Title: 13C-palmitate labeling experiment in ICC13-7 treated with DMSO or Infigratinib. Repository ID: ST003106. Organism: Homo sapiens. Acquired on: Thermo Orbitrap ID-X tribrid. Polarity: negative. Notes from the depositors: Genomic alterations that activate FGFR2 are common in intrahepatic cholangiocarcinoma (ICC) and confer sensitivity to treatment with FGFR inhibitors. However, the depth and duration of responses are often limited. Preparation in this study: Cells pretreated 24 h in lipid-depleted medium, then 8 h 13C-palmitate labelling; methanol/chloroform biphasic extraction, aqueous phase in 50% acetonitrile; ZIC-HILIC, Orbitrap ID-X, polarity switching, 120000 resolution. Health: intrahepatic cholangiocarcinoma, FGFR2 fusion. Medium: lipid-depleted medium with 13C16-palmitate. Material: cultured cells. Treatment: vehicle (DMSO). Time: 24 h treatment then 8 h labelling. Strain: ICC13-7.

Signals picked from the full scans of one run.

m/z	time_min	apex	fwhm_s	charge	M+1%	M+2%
122.968	22.19	2.7e6	5	-	-	-
122.967	22.20	3.2e6	7	-	-	-
100.986	22.20	1.9e6	3	1	1	-
100.986	22.22	9.1e6	5	1	0	-
162.960	22.22	6.7e6	7	1	0	-
188.939	22.22	6.5e6	9	-	-	-
122.967	22.24	2.0e6	7	-	-	-
162.960	22.26	6.4e6	7	1	0	-
144.975	22.28	5.7e6	9	-	-	-
122.968	22.28	3.2e6	5	-	-	-
100.986	22.30	8.7e6	7	-	-	-
188.939	22.30	7.1e6	14	1	2	-
162.960	22.30	6.4e6	7	1	0	-
166.957	22.30	3.7e6	9	-	-	-
100.986	22.34	7.3e6	5	1	0	-
162.960	22.35	6.0e6	10	-	-	-
122.967	22.35	2.7e6	8	-	-	-
100.986	22.38	8.1e6	7	1	0	-
144.975	22.38	4.6e6	5	-	-	-
204.913	22.38	2.8e6	10	-	-	-
122.968	22.38	2.7e6	7	-	-	-
100.986	22.42	7.0e6	12	1	0	-
122.967	22.43	2.7e6	5	-	-	-
204.913	22.46	3.0e6	10	-	-	-
244.906	22.46	2.4e6	10	1	2	-
188.939	22.50	4.9e6	5	-	-	-
144.975	22.50	3.6e6	5	-	-	-
166.957	22.50	2.9e6	7	-	-	-
122.968	22.50	2.3e6	5	-	-	-
162.960	22.51	4.8e6	10	-	-	-
144.975	22.54	3.1e6	10	-	-	-
204.913	22.58	4.1e6	16	-	-	-
188.939	22.58	3.8e6	7	-	-	-
100.986	22.62	5.8e6	7	1	0	1
162.960	22.62	3.3e6	7	-	-	-
166.957	22.62	2.4e6	10	-	-	-
116.960	22.64	1.9e6	5	-	-	-
162.960	22.67	3.5e6	7	-	-	-
228.932	22.67	3.4e6	13	-	-	-
166.957	22.67	2.2e6	13	-	-	-
100.986	22.71	4.2e6	10	1	0	-
188.939	22.71	2.2e6	14	-	-	-
116.960	22.75	2.0e6	5	1	1	7
204.913	22.79	3.8e6	23	-	-	-
116.960	22.79	2.0e6	8	1	1	6
100.986	22.84	3.6e6	5	-	-	-
116.960	22.84	2.1e6	8	-	-	-
116.960	22.88	2.2e6	8	1	1	3
100.986	22.92	3.1e6	5	-	-	-
116.960	22.92	2.0e6	8	1	1	3
116.960	22.96	2.0e6	8	1	1	2
116.960	23.01	1.9e6	8	-	-	-
100.986	23.05	2.6e6	13	1	0	-
116.960	23.05	1.9e6	8	-	-	-
100.986	23.23	2.1e6	16	-	-	-
100.986	23.50	2.1e6	5	-	-	-
